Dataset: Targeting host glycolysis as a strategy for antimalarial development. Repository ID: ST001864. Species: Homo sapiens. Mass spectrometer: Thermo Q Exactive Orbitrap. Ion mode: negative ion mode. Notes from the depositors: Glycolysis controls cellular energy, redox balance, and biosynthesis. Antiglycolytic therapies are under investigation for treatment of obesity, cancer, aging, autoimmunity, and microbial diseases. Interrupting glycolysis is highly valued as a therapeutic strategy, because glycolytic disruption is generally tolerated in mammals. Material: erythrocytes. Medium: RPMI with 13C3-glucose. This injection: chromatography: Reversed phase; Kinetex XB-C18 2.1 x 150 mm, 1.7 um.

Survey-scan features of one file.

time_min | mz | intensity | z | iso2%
2.03 | 260.104 | 1.1e4 | - | -
2.03 | 118.050 | 8.3e3 | - | -
2.03 | 160.061 | 7.6e3 | - | -
2.04 | 143.020 | 1.0e4 | - | -
2.04 | 125.023 | 9.6e3 | - | -
2.05 | 85.011 | 1.0e4 | - | -
2.05 | 219.098 | 9.5e3 | - | -
2.05 | 118.968 | 9.3e3 | - | -
2.05 | 60.008 | 7.5e3 | - | -
2.07 | 190.949 | 8.6e3 | - | -
2.07 | 204.903 | 6.9e3 | - | -
2.08 | 139.022 | 9.5e3 | - | -
2.09 | 132.019 | 1.0e4 | - | -
2.09 | 148.039 | 8.5e3 | - | -
2.12 | 163.039 | 1.1e4 | - | -
2.12 | 157.970 | 9.4e3 | - | -
2.12 | 178.050 | 9.2e3 | - | -
2.14 | 223.118 | 9.9e3 | - | -
2.14 | 127.998 | 9.4e3 | - | -
2.14 | 219.007 | 8.9e3 | - | -
2.14 | 149.023 | 8.5e3 | - | -
2.16 | 348.102 | 7.5e3 | - | -
2.17 | 286.934 | 1.1e4 | - | -
2.18 | 68.997 | 1.2e4 | - | -
2.18 | 237.974 | 1.2e4 | - | -
2.18 | 159.938 | 1.1e4 | - | -
2.18 | 101.006 | 9.2e3 | - | -
2.18 | 167.056 | 8.9e3 | - | -
2.18 | 186.051 | 8.7e3 | - | -
2.18 | 144.102 | 8.5e3 | - | -
2.18 | 137.071 | 8.0e3 | - | -
2.18 | 142.013 | 7.7e3 | - | -
2.19 | 233.867 | 8.6e3 | - | -
2.21 | 159.065 | 1.0e4 | - | -
2.21 | 147.967 | 1.0e4 | - | -
2.21 | 117.995 | 9.9e3 | - | -
2.21 | 153.041 | 8.0e3 | - | -
2.21 | 173.046 | 7.8e3 | - | -
2.21 | 225.062 | 7.6e3 | - | -
2.22 | 97.028 | 8.3e3 | - | -
2.22 | 174.946 | 7.1e3 | - | -
2.26 | 161.012 | 1.2e4 | - | -
2.26 | 143.009 | 8.1e3 | - | -
2.26 | 183.138 | 7.9e3 | - | -
2.26 | 159.047 | 7.8e3 | - | -
2.27 | 183.040 | 8.2e3 | - | -
2.27 | 168.029 | 7.4e3 | - | -
2.29 | 116.919 | 7.6e3 | - | -
2.30 | 347.040 | 1.0e4 | - | -
2.30 | 175.995 | 9.3e3 | - | -
2.30 | 201.113 | 9.0e3 | - | -
2.30 | 157.011 | 8.1e3 | - | -
2.31 | 233.867 | 1.0e4 | - | -
2.31 | 123.030 | 1.0e4 | - | -
2.31 | 167.082 | 9.3e3 | - | -
2.31 | 115.022 | 8.8e3 | - | -
2.31 | 242.220 | 8.7e3 | - | -
2.31 | 195.051 | 7.9e3 | - | -
2.32 | 116.958 | 8.7e3 | - | -
2.34 | 157.970 | 8.7e3 | - | -
2.34 | 73.039 | 7.7e3 | - | -
2.34 | 121.024 | 7.6e3 | - | -
2.35 | 162.055 | 1.1e4 | - | -
2.35 | 148.039 | 1.0e4 | - | -
2.35 | 127.998 | 9.7e3 | - | -
2.35 | 151.061 | 9.6e3 | - | -
2.35 | 184.036 | 9.6e3 | - | -
2.35 | 60.987 | 8.9e3 | - | -
2.35 | 198.051 | 8.2e3 | - | -
2.36 | 562.906 | 1.1e4 | - | -
2.39 | 147.029 | 1.2e4 | - | -
2.39 | 140.082 | 7.8e3 | - | -
2.40 | 152.001 | 8.9e3 | - | -
2.41 | 86.000 | 8.2e3 | - | -
2.41 | 152.070 | 7.6e3 | - | -
2.43 | 223.118 | 7.8e3 | - | -
2.43 | 183.004 | 7.4e3 | - | -
2.44 | 222.120 | 7.5e3 | - | -
2.45 | 123.030 | 9.6e3 | - | -
2.45 | 183.138 | 8.6e3 | - | -
2.45 | 201.113 | 8.5e3 | - | -
2.45 | 131.008 | 8.3e3 | - | -
2.47 | 151.014 | 7.6e3 | - | -
2.48 | 214.072 | 1.1e4 | - | -
2.48 | 170.027 | 1.1e4 | - | -
2.48 | 225.062 | 1.1e4 | - | -
2.48 | 219.175 | 7.6e3 | - | -
2.49 | 144.040 | 1.1e4 | - | -
2.51 | 260.104 | 1.0e4 | - | -
2.51 | 125.023 | 9.3e3 | - | -
2.51 | 218.959 | 8.2e3 | - | -
2.52 | 621.929 | 1.1e4 | - | -
2.52 | 60.987 | 1.1e4 | - | -
2.53 | 196.061 | 1.2e4 | - | -
2.53 | 209.057 | 8.8e3 | - | -
2.53 | 157.993 | 7.6e3 | - | -
2.54 | 149.023 | 1.1e4 | - | -
2.56 | 94.040 | 9.5e3 | - | -
2.56 | 186.051 | 8.4e3 | - | -
2.56 | 185.056 | 7.9e3 | - | -
